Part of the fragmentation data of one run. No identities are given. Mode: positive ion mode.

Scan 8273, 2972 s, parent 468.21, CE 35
mz,intensity
144.06,68
252.20,51
288.18,107
306.12,999
432.21,545
450.28,638

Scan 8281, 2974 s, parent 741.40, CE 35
mz,intensity
269.16,731
281.27,246
287.20,723
379.38,391
397.16,625
415.35,621
432.52,345
433.34,330
543.17,287
579.22,282
630.45,319
687.36,800
705.34,356
723.44,999

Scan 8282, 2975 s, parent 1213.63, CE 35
mz,intensity
451.19,62
467.25,64
468.23,999
469.25,761
470.28,402
614.23,101
615.23,137
616.27,86
904.41,61
1050.53,236
1065.68,103
1066.47,492
1067.56,112
1194.54,150

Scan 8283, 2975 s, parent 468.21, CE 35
mz,intensity
143.99,73
270.22,51
288.19,128
306.14,999
408.33,52
432.22,531
450.29,813

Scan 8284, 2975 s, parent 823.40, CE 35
mz,intensity
371.28,498
453.54,999
480.42,815
493.35,896
525.29,257
592.53,537
661.61,610

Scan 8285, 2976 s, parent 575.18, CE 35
mz,intensity
248.99,172
315.14,143
340.96,152
359.13,241
393.46,199
394.89,999
411.59,147
456.41,159
485.36,203
520.96,340
538.48,215
539.22,192
556.36,215
557.06,665

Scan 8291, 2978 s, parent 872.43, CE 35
mz,intensity
348.16,440
390.20,78
392.20,999
554.18,75
666.40,83
692.34,54
710.29,778
786.42,42
810.37,55
828.35,450
854.45,309

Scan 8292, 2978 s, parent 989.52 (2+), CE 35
mz,intensity
450.36,122
466.28,102
468.31,999
630.53,59
845.64,55
908.58,100
914.57,68
916.43,93
1348.43,111
1364.57,69
1510.63,738
1511.74,57
1512.58,57
1528.68,132

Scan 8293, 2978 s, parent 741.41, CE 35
mz,intensity
269.21,646
271.30,224
287.15,303
395.50,292
397.31,239
415.31,303
433.31,237
449.13,232
595.38,393
687.36,652
696.63,185
705.33,198
708.47,213
723.22,999

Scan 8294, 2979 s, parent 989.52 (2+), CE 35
mz,intensity
306.17,50
450.32,156
466.15,99
468.22,999
469.39,71
630.22,51
908.69,84
914.45,59
916.71,126
1348.51,72
1510.65,504
1511.69,389
1512.79,60
1528.54,72

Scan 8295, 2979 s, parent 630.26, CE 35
mz,intensity
270.20,54
306.11,89
414.22,219
432.23,133
450.20,354
468.25,740
594.34,485
612.26,999

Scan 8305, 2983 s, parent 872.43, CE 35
mz,intensity
348.28,448
390.24,136
392.15,999
554.25,43
666.45,44
710.33,702
810.47,50
828.36,451
854.32,346

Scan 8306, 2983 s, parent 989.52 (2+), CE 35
mz,intensity
306.16,59
450.22,115
466.22,125
468.20,999
630.39,142
908.51,129
914.40,67
916.54,61
1076.49,52
1348.73,131
1510.64,887
1511.74,61
1512.66,62
1528.69,117

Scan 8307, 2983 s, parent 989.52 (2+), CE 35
mz,intensity
306.22,52
450.25,172
466.29,118
468.24,999
469.40,127
630.39,143
908.73,112
916.76,84
1348.50,72
1349.63,69
1364.68,43
1510.60,607
1511.72,352
1528.64,102

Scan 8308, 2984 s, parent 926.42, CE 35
mz,intensity
289.20,473
499.02,255
515.22,156
582.12,377
645.11,328
657.25,328
764.63,168
769.66,296
793.14,999
844.80,315
855.77,466
867.55,441
889.59,555
908.28,413

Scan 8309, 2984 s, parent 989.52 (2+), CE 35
mz,intensity
450.29,173
466.22,89
468.20,999
469.27,209
630.33,116
908.75,120
916.81,160
1348.60,64
1349.65,104
1510.68,458
1511.68,573
1512.61,221
1513.51,73
1529.73,89

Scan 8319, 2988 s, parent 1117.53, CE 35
mz,intensity
1003.48,443
1004.41,153
1023.96,124
1026.81,109
1036.22,263
1041.81,999
1042.71,249
1082.00,86
1087.39,103
1093.45,349
1096.45,116
1100.67,113
1102.69,151
1105.67,100

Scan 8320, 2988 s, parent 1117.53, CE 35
mz,intensity
982.73,115
990.45,88
998.52,97
1003.99,229
1004.72,465
1014.90,147
1032.75,184
1033.65,113
1042.49,999
1069.92,104
1072.23,112
1088.28,217
1094.16,219
1106.11,190

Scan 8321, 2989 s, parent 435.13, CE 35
mz,intensity
182.09,296
185.15,142
259.17,392
273.17,926
277.22,145
282.12,689
329.06,247
399.18,230
399.84,199
401.20,149
416.12,864
417.24,711
420.90,999
425.27,176

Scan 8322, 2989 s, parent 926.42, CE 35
mz,intensity
307.23,999
439.48,278
489.05,560
672.38,405
764.37,142
786.55,274
908.57,693

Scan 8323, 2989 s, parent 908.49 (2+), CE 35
mz,intensity
304.12,92
306.20,307
450.30,162
466.27,135
468.23,999
827.49,73
835.47,133
1064.22,105
1078.46,99
1202.56,118
1348.61,988
1349.65,132
1366.71,101
1510.66,300

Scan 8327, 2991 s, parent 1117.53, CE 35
mz,intensity
997.86,246
1003.63,653
1019.76,107
1036.42,303
1041.47,319
1042.22,999
1093.71,305
1095.37,108
1097.14,266
1098.38,125
1099.51,200
1102.39,131
1103.35,276
1105.78,370

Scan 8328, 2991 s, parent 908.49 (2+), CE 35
mz,intensity
306.15,330
450.26,129
466.27,174
468.19,999
835.56,143
1064.63,138
1078.56,74
1202.60,92
1348.59,876
1349.61,161
1350.64,122
1366.68,170
1510.66,313
1511.84,107

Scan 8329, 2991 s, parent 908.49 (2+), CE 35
mz,intensity
306.16,408
450.31,162
466.27,158
468.20,999
469.33,90
827.53,74
835.40,125
1064.45,94
1202.57,94
1348.65,684
1349.60,491
1366.56,84
1510.60,196
1511.59,122

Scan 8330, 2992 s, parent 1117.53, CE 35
mz,intensity
998.63,183
1003.93,421
1004.64,456
1013.55,108
1036.11,126
1042.63,999
1073.28,134
1088.72,153
1091.27,99
1094.24,695
1095.32,263
1097.51,115
1103.19,306
1106.40,379

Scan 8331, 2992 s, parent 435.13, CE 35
mz,intensity
182.08,238
184.94,292
259.09,434
273.15,298
282.15,462
283.20,139
329.04,278
353.40,105
398.23,108
399.39,214
401.17,89
416.22,740
417.19,339
420.76,999

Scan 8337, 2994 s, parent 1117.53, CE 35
mz,intensity
997.40,107
998.14,98
1003.77,853
1030.92,100
1036.39,429
1041.80,999
1042.45,475
1081.48,100
1088.25,140
1093.84,308
1094.80,186
1102.55,136
1103.49,239
1105.81,112

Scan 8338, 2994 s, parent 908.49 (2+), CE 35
mz,intensity
304.22,60
306.16,338
450.20,101
466.31,177
468.26,979
835.45,115
1064.51,106
1078.41,83
1202.66,76
1348.59,999
1349.65,134
1350.67,94
1366.67,149
1510.62,325

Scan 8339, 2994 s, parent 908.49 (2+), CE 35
mz,intensity
306.09,358
450.27,165
466.21,145
468.24,999
469.34,117
836.05,89
1064.47,81
1202.63,73
1348.67,619
1349.65,356
1350.59,107
1366.65,105
1510.65,250
1511.59,151

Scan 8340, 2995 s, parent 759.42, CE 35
mz,intensity
325.02,285
356.27,336
399.18,655
433.06,340
450.96,999
451.61,272
500.04,371
579.17,450
597.50,630
612.93,353
627.47,322
676.02,959
705.23,358
715.40,861

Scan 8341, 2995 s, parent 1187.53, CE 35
mz,intensity
815.09,570
927.57,150
1040.26,232
1122.44,999

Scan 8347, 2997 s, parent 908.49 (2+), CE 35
mz,intensity
306.16,381
450.22,153
466.34,147
468.25,999
469.38,153
835.78,151
1064.54,125
1202.62,117
1348.62,689
1349.60,386
1350.69,103
1366.85,98
1510.68,207
1511.62,135

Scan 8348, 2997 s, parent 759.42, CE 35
mz,intensity
277.26,347
286.43,317
328.41,352
339.36,246
433.34,304
451.32,592
458.57,442
578.40,333
597.53,999
612.91,400
615.42,265
639.11,430
715.28,482
746.98,358

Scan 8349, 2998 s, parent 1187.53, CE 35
mz,intensity
468.08,301
689.37,460
901.44,248
920.26,185
997.91,372
1127.41,999
1143.53,311
1168.82,213
1169.64,310

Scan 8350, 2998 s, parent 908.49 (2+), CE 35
mz,intensity
306.09,369
450.29,155
466.29,156
468.24,999
469.32,245
828.17,103
835.85,177
1348.70,509
1349.70,615
1350.76,232
1366.55,112
1367.62,120
1510.66,102
1511.75,250

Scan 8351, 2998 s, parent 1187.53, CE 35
mz,intensity
434.01,277
820.41,525
972.70,577
1166.05,999
1169.96,446

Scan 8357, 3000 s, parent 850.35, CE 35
mz,intensity
425.07,355
437.40,164
503.39,320
560.98,139
654.51,163
687.44,959
688.42,461
737.11,282
779.57,222
832.54,999

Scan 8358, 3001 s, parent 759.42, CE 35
mz,intensity
269.23,241
350.97,242
421.38,377
438.57,229
439.31,302
440.30,999
441.18,237
449.17,230
597.20,612
613.27,305
690.78,415
713.63,516
715.31,599
741.40,360

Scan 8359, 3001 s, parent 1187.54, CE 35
mz,intensity
474.93,150
703.43,200
1115.71,999
1151.68,264
1169.65,369

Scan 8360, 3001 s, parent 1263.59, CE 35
mz,intensity
635.09,445
797.46,305
804.20,660
821.23,751
941.48,567
1083.60,199
1100.61,305
1117.11,321
1219.65,289
1245.38,999

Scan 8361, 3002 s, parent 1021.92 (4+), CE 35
mz,intensity
980.42,536
984.87,627
1003.56,628
1005.99,721
1008.31,524
1010.32,738
1224.84,600
1269.13,489
1273.36,414
1279.24,473
1312.28,469
1313.11,493
1322.38,462
1328.13,999

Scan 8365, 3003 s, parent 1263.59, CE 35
mz,intensity
944.58,188
959.65,999
960.30,140
1041.46,548
1100.66,899

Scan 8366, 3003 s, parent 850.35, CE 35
mz,intensity
272.39,455
466.15,765
509.18,353
510.53,731
527.22,750
669.76,999
682.55,372
687.42,640
743.37,981
753.33,730
757.42,693
761.77,437
762.51,798
832.65,500

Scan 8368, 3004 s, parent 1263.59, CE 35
mz,intensity
513.87,999
778.74,340

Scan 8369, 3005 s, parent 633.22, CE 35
mz,intensity
337.04,158
417.27,204
433.35,318
453.24,363
469.39,295
470.35,485
471.31,293
480.37,168
588.50,209
596.17,263
597.32,607
614.30,176
615.18,999
615.96,159

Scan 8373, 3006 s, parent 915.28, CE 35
mz,intensity
300.39,248
344.98,279
405.08,162
465.04,526
547.03,228
669.80,226
709.30,244
752.69,380
784.68,546
870.93,677
896.75,245
897.83,447
914.90,999

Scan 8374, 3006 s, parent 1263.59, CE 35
mz,intensity
816.42,999
835.62,911
933.71,978
1117.33,719
1219.23,531
1220.76,892

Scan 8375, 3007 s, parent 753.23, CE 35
mz,intensity
230.19,179
287.13,865
288.23,180
301.16,199
383.67,201
432.35,323
486.35,281
599.68,305
621.34,380
650.82,244
667.34,350
709.58,410
733.59,411
735.27,999

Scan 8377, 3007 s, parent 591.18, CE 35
mz,intensity
227.23,350
245.14,490
275.28,506
288.07,520
429.29,305
439.13,629
469.61,360
506.75,330
511.45,999
533.49,412
537.33,358
547.45,695
572.21,745
573.38,676

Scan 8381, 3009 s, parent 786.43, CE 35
mz,intensity
306.13,81
432.30,43
450.30,68
466.34,48
468.23,999
624.41,47
768.33,150

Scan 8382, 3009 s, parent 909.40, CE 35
mz,intensity
306.18,999
307.37,258
450.92,167
468.39,370
469.39,181
835.66,161
851.72,250
885.49,82

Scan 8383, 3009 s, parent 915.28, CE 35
mz,intensity
498.33,691
533.34,461
574.17,324
829.18,352
855.47,363
896.44,297
897.63,999

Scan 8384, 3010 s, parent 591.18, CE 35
mz,intensity
177.10,327
227.22,490
287.07,401
299.24,466
375.50,597
378.78,504
389.64,535
399.33,375
445.12,423
460.85,318
514.14,367
530.67,377
572.53,999
574.60,334

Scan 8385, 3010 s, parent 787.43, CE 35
mz,intensity
306.11,56
450.26,68
466.23,47
468.23,999
469.31,153
768.31,119
769.39,46

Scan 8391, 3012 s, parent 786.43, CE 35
mz,intensity
306.26,68
450.35,75
466.24,49
468.24,999
624.42,45
768.43,135

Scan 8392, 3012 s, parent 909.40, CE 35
mz,intensity
468.55,583
909.46,999

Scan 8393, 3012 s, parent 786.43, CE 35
mz,intensity
306.13,59
450.22,71
466.32,44
468.24,999
469.31,150
624.37,40
768.39,122
769.48,41

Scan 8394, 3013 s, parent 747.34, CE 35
mz,intensity
291.74,999
473.35,335
495.09,355
503.41,632
559.56,335
574.57,357
585.33,547
616.73,417
617.40,477
626.20,477
639.45,375
703.29,503
729.22,889
746.97,292

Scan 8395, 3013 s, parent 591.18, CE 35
mz,intensity
188.00,332
199.17,588
202.02,279
214.32,469
281.11,488
296.19,746
381.46,625
410.12,278
411.14,387
421.31,341
487.27,311
547.77,999
572.21,568
573.37,864

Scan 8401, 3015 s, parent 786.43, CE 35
mz,intensity
306.23,56
450.22,61
466.29,51
468.23,999
768.48,142

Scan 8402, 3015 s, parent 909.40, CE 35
mz,intensity
260.91,273
485.20,390
669.33,532
694.09,391
891.65,999
900.35,700
909.41,343

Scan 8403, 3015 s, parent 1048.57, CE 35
mz,intensity
304.18,69
306.06,592
452.29,91
594.47,77
756.50,86
760.25,60
902.45,999
1030.61,49

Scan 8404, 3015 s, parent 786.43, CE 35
mz,intensity
306.14,60
450.22,75
468.23,999
469.28,153
624.36,42
768.37,128
769.43,44

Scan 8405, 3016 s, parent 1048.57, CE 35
mz,intensity
304.22,116
305.44,71
306.12,872
307.14,147
452.30,146
594.32,143
595.42,59
756.51,110
760.19,85
902.40,999
903.53,717
1030.49,64
1031.53,54

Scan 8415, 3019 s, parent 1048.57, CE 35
mz,intensity
306.18,615
452.31,124
594.42,139
614.36,40
756.52,66
760.45,49
902.41,999
980.46,42
1030.64,85

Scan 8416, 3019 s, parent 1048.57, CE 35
mz,intensity
304.14,124
306.16,834
307.23,123
452.26,125
594.41,170
595.42,64
756.41,94
757.52,47
760.33,91
902.43,999
903.45,519
1030.52,89
1031.50,61

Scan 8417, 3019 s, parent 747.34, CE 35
mz,intensity
271.00,113
345.08,168
347.13,52
355.27,85
362.86,194
399.81,92
422.68,146
474.82,174
566.40,119
571.66,200
585.26,533
614.90,88
636.47,999
729.21,520

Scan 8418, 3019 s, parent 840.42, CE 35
mz,intensity
394.31,258
594.50,999
793.26,199
795.36,155
806.55,298

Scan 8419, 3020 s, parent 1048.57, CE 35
mz,intensity
304.12,101
305.25,77
306.08,743
307.10,409
452.09,105
595.41,115
757.36,60
758.60,68
761.46,90
902.59,284
903.48,999
904.46,753
1031.51,116
1032.54,130

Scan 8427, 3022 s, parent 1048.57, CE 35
mz,intensity
304.16,115
306.11,700
452.22,115
594.43,114
614.40,42
756.51,116
902.51,999
1030.45,99

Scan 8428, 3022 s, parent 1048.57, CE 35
mz,intensity
304.12,93
306.08,866
307.15,79
434.31,40
452.37,125
594.43,166
595.39,65
756.51,82
760.33,86
902.42,999
903.47,487
980.61,41
1030.48,93
1031.52,54

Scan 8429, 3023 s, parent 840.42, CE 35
mz,intensity
568.30,270
645.50,154
661.26,339
672.72,333
678.70,546
683.52,999
790.48,218
809.04,165

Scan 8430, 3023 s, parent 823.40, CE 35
mz,intensity
487.37,112
508.21,50
574.90,46
629.29,79
643.40,192
661.05,275
700.31,66
709.60,424
737.39,147
747.55,52
773.27,198
779.35,151
791.23,551
805.23,999

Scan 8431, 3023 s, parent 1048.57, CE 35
mz,intensity
304.16,75
305.21,64
306.13,687
307.21,314
452.31,103
453.32,62
594.53,57
595.51,93
757.40,59
902.40,195
903.43,999
904.49,551
1031.49,78
1032.41,84

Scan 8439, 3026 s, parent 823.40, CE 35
mz,intensity
500.78,219
538.17,321
541.45,235
556.04,332
611.00,593
643.06,846
661.00,659
661.65,216
672.49,203
755.53,316
773.24,267
791.15,276
805.24,999
823.36,339

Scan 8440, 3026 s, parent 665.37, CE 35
mz,intensity
392.82,100
404.57,92
429.62,117
437.01,100
447.60,104
448.61,276
467.61,178
485.15,188
503.66,298
562.58,150
583.36,113
633.10,79
647.69,108
656.58,999

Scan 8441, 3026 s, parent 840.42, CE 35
mz,intensity
406.95,999
619.24,258
677.33,819

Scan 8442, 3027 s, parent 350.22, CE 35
mz,intensity
118.17,196
134.99,219
137.11,166
203.20,156
230.99,152
246.23,161
261.19,156
279.15,202
297.24,275
314.47,562
315.18,999
331.61,258
332.39,833
335.18,276

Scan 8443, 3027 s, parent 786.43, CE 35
mz,intensity
306.18,84
307.20,54
433.24,43
450.26,67
451.23,81
466.23,44
467.43,77
468.28,873
469.25,999
470.32,226
625.38,63
769.39,250
770.49,96

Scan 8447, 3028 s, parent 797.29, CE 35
mz,intensity
256.06,364
318.15,512
369.22,819
453.07,261
511.53,333
569.28,470
587.37,219
599.42,284
634.35,628
651.48,876
768.99,860
778.24,651
779.78,999
787.89,672

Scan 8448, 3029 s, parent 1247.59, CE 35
mz,intensity
631.70,303
936.22,999

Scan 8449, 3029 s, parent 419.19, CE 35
mz,intensity
145.09,375
191.26,647
199.20,389
258.38,380
266.84,449
270.15,611
282.06,377
293.25,338
326.51,442
382.40,410
392.58,980
400.35,412
401.23,999
402.23,473

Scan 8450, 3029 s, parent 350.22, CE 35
mz,intensity
206.37,421
235.00,253
246.38,347
250.34,240
265.88,270
280.07,224
304.13,400
314.29,530
320.50,285
321.24,282
331.51,231
332.36,999
335.10,497
343.67,869

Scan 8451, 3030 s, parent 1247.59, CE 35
mz,intensity
468.29,174
612.56,142
1138.24,327
1175.01,999
1204.62,184

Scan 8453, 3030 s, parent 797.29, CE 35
mz,intensity
497.33,393
585.30,332
717.25,216
751.20,94
760.59,276
764.95,61
778.40,206
779.58,999

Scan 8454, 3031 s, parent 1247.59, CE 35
mz,intensity
537.39,999
651.12,335
1084.59,902
1203.31,587

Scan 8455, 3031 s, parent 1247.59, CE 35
mz,intensity
963.18,999
969.40,251
1165.15,983

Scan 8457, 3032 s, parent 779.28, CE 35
mz,intensity
398.30,685
469.47,878
596.30,872
598.44,999
616.36,586
619.69,553
632.76,847
688.23,791
734.17,208
742.58,502
760.45,587

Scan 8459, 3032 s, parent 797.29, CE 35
mz,intensity
283.23,794
386.45,482
530.05,456
616.80,284
651.44,999
693.84,359
705.70,405
711.59,313
724.17,411
760.39,552
779.71,310

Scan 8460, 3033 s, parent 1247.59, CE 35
mz,intensity
630.54,511
820.10,281
965.85,570
1144.84,999
1198.11,223

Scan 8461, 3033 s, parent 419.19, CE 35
mz,intensity
170.96,291
239.00,501
244.39,252
251.94,264
255.04,380
257.07,812
273.11,673
284.41,259
287.31,251
296.25,311
299.47,372
391.17,515
400.35,515
401.20,999

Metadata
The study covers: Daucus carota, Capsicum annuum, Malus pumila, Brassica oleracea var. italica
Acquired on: LTQ-FT (Thermo Fisher Scientific)
This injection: organism: Capsicum annuum; tissue: fruit; isolate: KDRI2022_SE62_KP008
Data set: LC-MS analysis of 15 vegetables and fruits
